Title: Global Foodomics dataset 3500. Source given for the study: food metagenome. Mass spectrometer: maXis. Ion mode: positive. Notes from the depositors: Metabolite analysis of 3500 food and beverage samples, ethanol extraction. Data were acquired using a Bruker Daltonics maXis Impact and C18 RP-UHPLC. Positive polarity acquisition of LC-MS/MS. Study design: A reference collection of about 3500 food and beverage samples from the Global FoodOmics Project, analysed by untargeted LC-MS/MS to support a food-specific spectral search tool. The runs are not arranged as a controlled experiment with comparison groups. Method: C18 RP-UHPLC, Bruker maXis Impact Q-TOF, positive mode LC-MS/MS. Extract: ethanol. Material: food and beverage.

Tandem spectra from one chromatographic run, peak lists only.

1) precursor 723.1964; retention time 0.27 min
STRONG: 381.0789
MEDIUM: 383.0783 / 382.0824

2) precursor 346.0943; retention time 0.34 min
STRONG: 210.0869 / 182.0923 / 167.0684 / 154.0611
MEDIUM: 211.0883 / 192.0766 / 183.0954 / 181.0836 / 179.0689 / 177.0520 / 168.0727 / 161.0580 / 149.0578 / 133.0629 / 121.0642
WEAK: 209.0261 / 193.0824 / 151.0197 / 147.0442 / 135.0433 / 132.0562 / 107.0477

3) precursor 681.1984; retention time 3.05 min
STRONG: 210.0876 / 174.0527 / 146.0586
MEDIUM: 346.0936 / 211.0864 / 209.0785 / 193.0865 / 192.0641 / 182.0933 / 161.0589
WEAK: 223.0402 / 175.0552

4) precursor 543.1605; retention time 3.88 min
STRONG: 174.0534 / 146.0583
MEDIUM: 192.0635 / 147.0618
WEAK: 336.1076 / 318.0970 / 300.0855 / 193.0667 / 175.0571 / 109.0267

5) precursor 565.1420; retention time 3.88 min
STRONG: 565.1425 / 376.0991 / 358.0871
MEDIUM: 377.1010 / 374.0823 / 359.0930 / 230.0398 / 146.0594
WEAK: 378.1056 / 375.0886 / 316.0778 / 214.0463

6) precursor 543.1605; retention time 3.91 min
STRONG: 174.0537 / 146.0585
MEDIUM: 192.0645 / 147.0613 / 145.0850
WEAK: 318.0955 / 190.0497 / 175.0586

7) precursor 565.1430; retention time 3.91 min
STRONG: 565.1424 / 376.0991 / 375.1246 / 358.0883
MEDIUM: 377.1051 / 374.0851 / 357.1157 / 316.0754 / 230.0416
WEAK: 378.1124 / 376.0435 / 359.0921 / 231.0447 / 146.0580

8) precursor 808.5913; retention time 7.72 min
STRONG: 184.0724
MEDIUM: 808.5874 / 749.5150 / 625.5155 / 146.9793
WEAK: 805.5590 / 750.5114 / 748.5007 / 626.5215 / 603.5356 / 504.3468 / 185.0753 / 124.9984

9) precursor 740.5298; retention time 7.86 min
STRONG: 599.5018 / 184.0718
MEDIUM: 601.5159 / 600.5082 / 337.2721
WEAK: 603.5369 / 185.0775

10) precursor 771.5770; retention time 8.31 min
STRONG: 627.5349 / 184.0720
MEDIUM: 758.5727 / 628.5371 / 341.3053 / 185.0748 / 146.9812
WEAK: 768.5863 / 760.5837 / 759.5724 / 723.4857 / 722.4833 / 721.4771 / 629.5402 / 598.4918 / 597.4830 / 575.5069 / 342.3082 / 330.2751 / 203.1790 / 186.0769

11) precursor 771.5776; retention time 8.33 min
STRONG: 184.0722
MEDIUM: 758.5698 / 628.5375 / 627.5355 / 341.3032 / 185.0749 / 146.9807
WEAK: 768.5878 / 760.5850 / 721.4781 / 629.5428 / 597.4820 / 575.5022 / 342.3067 / 186.0753

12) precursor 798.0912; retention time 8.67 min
STRONG: 504.3443 / 184.0712
MEDIUM: 786.6005 / 782.5641 / 749.5077 / 626.5188 / 625.5187 / 603.5297 / 505.3448 / 502.3307 / 478.3260 / 185.0753 / 146.9803
WEAK: 794.5747 / 787.6003 / 783.5684 / 781.5562 / 780.5623 / 750.5090 / 723.5096 / 575.5011 / 186.0740

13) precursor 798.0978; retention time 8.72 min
STRONG: 184.0714 / 146.9801
MEDIUM: 787.6082 / 786.6022 / 749.5109 / 625.5185 / 603.5325 / 504.3438 / 502.3264
WEAK: 796.5415 / 788.5981 / 783.5861 / 780.5565 / 750.5157 / 721.4766 / 654.5585 / 626.5199 / 604.5378 / 598.4956 / 505.3372 / 478.3262 / 467.2518

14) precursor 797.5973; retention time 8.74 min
STRONG: 184.0711
MEDIUM: 787.6104 / 786.6010 / 750.5200 / 749.5098 / 625.5167 / 603.5352 / 504.3448 / 502.3288 / 185.0754 / 146.9802 / 124.9998 / 86.0962
WEAK: 788.5526 / 781.5462 / 780.5460 / 626.5187 / 604.5422 / 577.5217 / 522.2517 / 505.3403 / 478.3295

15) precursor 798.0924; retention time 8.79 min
STRONG: 184.0719
MEDIUM: 786.6019 / 782.5626 / 750.5126 / 749.5142 / 626.5241 / 625.5126 / 603.5336 / 504.3454 / 502.3289 / 185.0768 / 146.9804
WEAK: 788.5595 / 787.5908 / 780.5569 / 723.4982 / 653.5444 / 577.5170 / 505.3339 / 478.3276 / 265.2508 / 86.0965

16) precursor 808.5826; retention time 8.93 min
STRONG: 808.5845 / 750.5140 / 749.5102 / 626.5208 / 625.5156 / 603.5339 / 184.0718 / 146.9801
MEDIUM: 806.5697 / 751.5161 / 747.4984 / 627.5267 / 604.5375 / 467.2536 / 265.2507 / 86.0958
WEAK: 748.5004 / 623.5018 / 605.5399 / 526.3280 / 504.3451 / 164.9895

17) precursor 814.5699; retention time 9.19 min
STRONG: 184.0717
MEDIUM: 814.5735 / 811.5974 / 756.4967 / 755.4989 / 628.5358 / 627.5314 / 505.3474 / 504.3438 / 185.0763 / 146.9795
WEAK: 810.5898 / 752.5244 / 751.5156 / 632.5116 / 631.5051 / 629.5498 / 609.5243 / 603.5450 / 522.2470 / 341.3078 / 121.1006

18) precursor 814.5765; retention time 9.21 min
STRONG: 184.0719
MEDIUM: 814.5751 / 811.5995 / 756.5020 / 755.4979 / 627.5356 / 505.3471 / 504.3462 / 185.0753 / 146.9802
WEAK: 812.6141 / 810.5965 / 757.5062 / 751.5145 / 633.5848 / 631.5108 / 628.5305 / 609.5240 / 603.5504 / 445.2616 / 341.3040 / 86.0955

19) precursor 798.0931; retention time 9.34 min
STRONG: 184.0714
MEDIUM: 794.5980 / 186.0760 / 185.0755
WEAK: 795.5958 / 786.6051 / 749.5120 / 625.5120 / 603.5287 / 504.3430 / 146.9793

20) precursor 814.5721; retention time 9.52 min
STRONG: 184.0719
MEDIUM: 814.5709 / 811.6025 / 756.5025 / 755.4996 / 185.0751 / 146.9802
WEAK: 812.6042 / 810.5930 / 757.5082 / 752.5088 / 673.6102 / 632.5141 / 631.5066 / 628.5389 / 627.5287 / 504.3427

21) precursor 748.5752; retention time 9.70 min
STRONG: 605.5496 / 184.0719
MEDIUM: 746.5702 / 745.5842 / 607.5556 / 606.5521 / 604.5394 / 577.5184 / 361.2727 / 186.0764 / 185.0751
WEAK: 611.5403 / 603.5335 / 578.5243 / 392.2909 / 362.2763 / 307.3003 / 267.2677 / 265.2513 / 203.1778 / 135.1148 / 95.0834

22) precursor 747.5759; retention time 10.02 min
STRONG: 184.0721
MEDIUM: 744.5819 / 606.5550 / 605.5505 / 603.5352 / 186.0763 / 185.0751
WEAK: 745.5842 / 604.5391 / 361.2723 / 124.9987

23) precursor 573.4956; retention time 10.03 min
STRONG: 573.4968
WEAK: 571.4528

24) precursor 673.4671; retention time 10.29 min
STRONG: 673.4656
MEDIUM: 585.5298 / 578.5185 / 577.5241 / 515.3658 / 502.3594 / 501.3595 / 479.3738 / 391.2080

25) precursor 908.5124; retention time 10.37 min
STRONG: 908.5088 / 305.9801
MEDIUM: 764.5549 / 603.5383 / 306.9801 / 303.9854 / 283.0154 / 184.0723
WEAK: 906.5195 / 742.5845 / 324.9966 / 307.9803 / 289.9867 / 104.1074

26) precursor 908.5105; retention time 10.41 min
STRONG: 908.5093 / 305.9796
MEDIUM: 307.9803 / 306.9798 / 303.9863 / 283.0157 / 184.0720
WEAK: 906.5084 / 764.5568 / 742.5715 / 706.4810 / 604.5424 / 603.5354 / 324.9982 / 104.1069

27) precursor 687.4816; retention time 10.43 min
STRONG: 687.4829
MEDIUM: 576.5067 / 575.5033 / 516.3736 / 515.3719 / 493.3875 / 405.2277
WEAK: 685.4394 / 494.3879 / 406.2267 / 195.1025 / 173.1149 / 109.1014

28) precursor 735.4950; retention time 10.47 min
STRONG: 184.0719
MEDIUM: 735.4928 / 624.5068 / 623.5012 / 601.5161 / 185.0749 / 134.9802
WEAK: 732.6074 / 606.5604 / 602.5186 / 591.5334 / 186.0780 / 124.9999

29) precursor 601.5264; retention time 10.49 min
STRONG: 601.5274

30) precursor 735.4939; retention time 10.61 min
STRONG: 184.0722
MEDIUM: 735.4942 / 624.5023 / 623.5027 / 601.5187 / 185.0754 / 134.9809
WEAK: 606.5549 / 602.5292 / 591.5295 / 124.9975 / 109.1010

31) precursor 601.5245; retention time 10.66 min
STRONG: 601.5273
WEAK: 557.4941 / 268.0008

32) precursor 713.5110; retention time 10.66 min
STRONG: 602.5222 / 601.5188 / 184.0726
MEDIUM: 598.4800 / 576.5142 / 575.5065 / 265.2506 / 263.2343 / 169.0249 / 134.9780 / 95.0813

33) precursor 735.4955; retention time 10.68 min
STRONG: 735.4894 / 184.0719
MEDIUM: 624.4996 / 623.4997 / 606.5537 / 602.5297 / 601.5237 / 185.0762 / 134.9797
WEAK: 625.5018 / 455.2553 / 453.2332 / 361.2680

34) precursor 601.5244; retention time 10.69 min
STRONG: 601.5284
WEAK: 557.4926 / 163.1476 / 121.1002

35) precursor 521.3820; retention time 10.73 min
STRONG: 521.3818 / 355.2846 / 184.0732
MEDIUM: 377.2672 / 356.2852 / 327.2540

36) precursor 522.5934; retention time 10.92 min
STRONG: 522.5992 / 184.0721
WEAK: 381.3322

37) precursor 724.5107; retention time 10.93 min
STRONG: 337.2719
MEDIUM: 685.4305 / 626.5171 / 625.5084 / 604.5351 / 603.5366 / 601.5143 / 587.5409 / 392.2915 / 361.2713 / 339.2872 / 338.2747 / 307.2967 / 294.3150 / 263.2342 / 149.1280 / 95.0841
WEAK: 599.5091 / 364.2578 / 265.2549 / 123.1145 / 119.0848

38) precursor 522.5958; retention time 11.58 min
STRONG: 522.5973
MEDIUM: 268.2614 / 184.0737

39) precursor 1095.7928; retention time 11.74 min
STRONG: 1095.7909
MEDIUM: 310.2792 / 309.2797

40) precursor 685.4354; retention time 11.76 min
STRONG: 685.4359
WEAK: 260.9547

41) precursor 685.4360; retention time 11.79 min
STRONG: 685.4357

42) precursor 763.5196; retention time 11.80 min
STRONG: 705.4834 / 184.0719 / 146.9796 / 101.0699
MEDIUM: 706.4850 / 559.5073 / 279.2645 / 102.0741
WEAK: 761.5673 / 760.5841 / 707.4854 / 649.5211 / 581.4916 / 495.2719 / 86.0944 / 59.0614

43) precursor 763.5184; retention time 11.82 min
STRONG: 705.4825 / 184.0716 / 146.9798 / 101.0698
MEDIUM: 707.4935 / 706.4868 / 581.4867 / 559.5027 / 279.2707 / 185.0766
WEAK: 761.5950 / 760.5861 / 164.9908 / 102.0728 / 98.0701 / 95.0859 / 86.0943

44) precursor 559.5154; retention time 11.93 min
STRONG: 559.5161
WEAK: 559.4218

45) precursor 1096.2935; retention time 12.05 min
STRONG: 1096.2905
MEDIUM: 309.2784
WEAK: 1093.3079

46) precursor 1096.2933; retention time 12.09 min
STRONG: 1096.2949
MEDIUM: 310.2809 / 309.2773
WEAK: 1092.2952

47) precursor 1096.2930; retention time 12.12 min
STRONG: 1096.2930
MEDIUM: 309.2782
WEAK: 310.2839 / 265.2505

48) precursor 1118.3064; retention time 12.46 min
STRONG: 1118.3048
MEDIUM: 309.2786

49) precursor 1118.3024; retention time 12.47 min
STRONG: 1118.3057
MEDIUM: 309.2738
WEAK: 1116.3159 / 1115.8082 / 310.2786

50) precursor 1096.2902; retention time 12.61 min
STRONG: 1096.2916
MEDIUM: 309.2786
WEAK: 1093.2891 / 310.2807

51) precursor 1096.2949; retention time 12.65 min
STRONG: 1096.2915
MEDIUM: 310.2784 / 309.2773
WEAK: 1093.8231 / 1092.8038

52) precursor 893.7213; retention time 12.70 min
STRONG: 893.7203
MEDIUM: 613.4802 / 293.2078
WEAK: 624.5033 / 623.5006 / 616.4974 / 615.4836 / 614.4850 / 612.4689 / 611.4655 / 603.5209 / 602.5250 / 601.5151 / 593.5151 / 591.5012 / 575.4979 / 574.4858 / 573.4929 / 295.2219 / 294.2095 / 263.2387 / 237.2182

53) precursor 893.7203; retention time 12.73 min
STRONG: 893.7218
MEDIUM: 613.4792 / 611.4664 / 293.2079
WEAK: 624.5028 / 623.4981 / 616.5029 / 615.4990 / 614.4778 / 612.4680 / 602.5258 / 601.5195 / 593.5132 / 592.4965 / 591.5007 / 589.4828 / 575.4966 / 574.4911 / 573.4852 / 295.2236 / 294.2115 / 123.1159

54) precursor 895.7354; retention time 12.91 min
STRONG: 895.7383
MEDIUM: 893.7198 / 615.4953 / 613.4790
WEAK: 624.5027 / 623.4993 / 616.5005 / 614.4814 / 611.4694 / 602.5226 / 601.5214 / 593.5133 / 592.5026 / 591.5001 / 296.2239 / 295.2230 / 293.2093

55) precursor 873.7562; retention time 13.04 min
STRONG: 870.7316 / 602.5224 / 601.5189 / 576.5071 / 575.5027 / 573.4890
MEDIUM: 871.7286 / 869.7267 / 856.7389 / 855.7480 / 808.5812 / 603.5307 / 591.5011 / 577.5086 / 574.4960 / 339.2876 / 337.2736 / 265.2541 / 263.2377 / 237.2183 / 135.1164
WEAK: 311.2567

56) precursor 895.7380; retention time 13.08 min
STRONG: 895.7371
MEDIUM: 615.4965 / 613.4790
WEAK: 893.7221 / 624.5062 / 623.5013 / 617.5031 / 616.4981 / 614.4833 / 603.5269 / 602.5208 / 601.5168 / 594.5127 / 593.5132 / 591.5009 / 574.4882 / 296.2251 / 295.2229

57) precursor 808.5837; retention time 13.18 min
STRONG: 808.5847 / 750.5149 / 749.5110 / 626.5199 / 625.5176 / 603.5334 / 184.0716 / 146.9803
MEDIUM: 751.5195 / 627.5270 / 604.5369 / 207.9955 / 86.0954
WEAK: 752.5162 / 622.4908 / 605.5444 / 502.3334 / 465.2408 / 147.9846 / 87.0988
